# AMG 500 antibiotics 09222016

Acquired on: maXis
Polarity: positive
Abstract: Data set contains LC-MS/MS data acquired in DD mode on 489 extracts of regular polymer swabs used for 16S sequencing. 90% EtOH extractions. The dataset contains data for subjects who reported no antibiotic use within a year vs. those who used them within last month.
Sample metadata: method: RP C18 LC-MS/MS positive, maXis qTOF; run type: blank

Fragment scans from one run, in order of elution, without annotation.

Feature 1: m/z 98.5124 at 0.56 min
Peak m/z:
96.010,88.024,87.005,86.007
Abund:
100,16,53,8

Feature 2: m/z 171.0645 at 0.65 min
Peak m/z:
171.065,155.042,149.943,148.985,148.020,146.983,143.977,125.957,105.953,89.939,84.962
Abund:
100,11,11,20,16,9,14,7,6,9,11

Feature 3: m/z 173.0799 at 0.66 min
Peak m/z:
173.078,167.953,156.978,150.016,149.939,148.977,146.966,143.982,138.050,132.011,131.959,125.984,120.946,84.958
Abund:
100,9,14,11,11,10,13,12,12,11,11,12,14,25

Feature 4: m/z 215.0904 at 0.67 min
Peak m/z:
215.091,204.988,204.951,197.150,188.032,186.935,179.004,170.931,168.991,149.938,90.903
Abund:
100,13,18,6,4,12,10,10,13,25,11

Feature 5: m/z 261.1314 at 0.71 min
Peak m/z:
261.133,231.861,226.884,211.912,204.890,202.968,191.981,168.923,148.935,146.013,145.102
Abund:
100,5,5,4,9,9,10,8,8,7,10

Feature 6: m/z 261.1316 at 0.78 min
Peak m/z:
261.135,259.123,258.861,256.907,237.907,151.929,117.067
Abund:
100,13,6,8,13,7,12

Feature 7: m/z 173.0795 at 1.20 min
Peak m/z:
173.081,168.021,167.948,155.971,150.016,149.940,148.981,132.003,131.930,125.968,108.914,104.010,90.904,84.963
Abund:
100,9,9,11,11,31,10,21,20,8,13,11,6,10

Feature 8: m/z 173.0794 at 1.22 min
Peak m/z:
173.080,168.952,153.954,150.015,131.929,130.968,128.939,125.983,117.091,109.962,109.103,90.903,89.941,84.960
Abund:
100,8,6,12,16,8,5,9,7,7,8,5,6,11

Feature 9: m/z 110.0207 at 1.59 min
Peak m/z:
110.025,99.947,99.010,96.011,90.901,87.004
Abund:
23,8,11,100,9,71

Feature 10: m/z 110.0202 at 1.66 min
Peak m/z:
107.947,106.012,105.015,104.018,100.954,99.005,96.009,95.013,89.948,87.004
Abund:
17,18,23,19,12,22,100,30,15,100

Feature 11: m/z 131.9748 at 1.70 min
Peak m/z:
131.975,130.022,113.962,90.949
Abund:
100,18,7,12

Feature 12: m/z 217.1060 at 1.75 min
Peak m/z:
217.107,207.053,198.182,187.921,170.943,169.948,164.896,151.942,131.978,113.964,110.911,95.085,85.065,79.051
Abund:
100,9,6,5,8,11,12,6,9,11,9,8,10,6
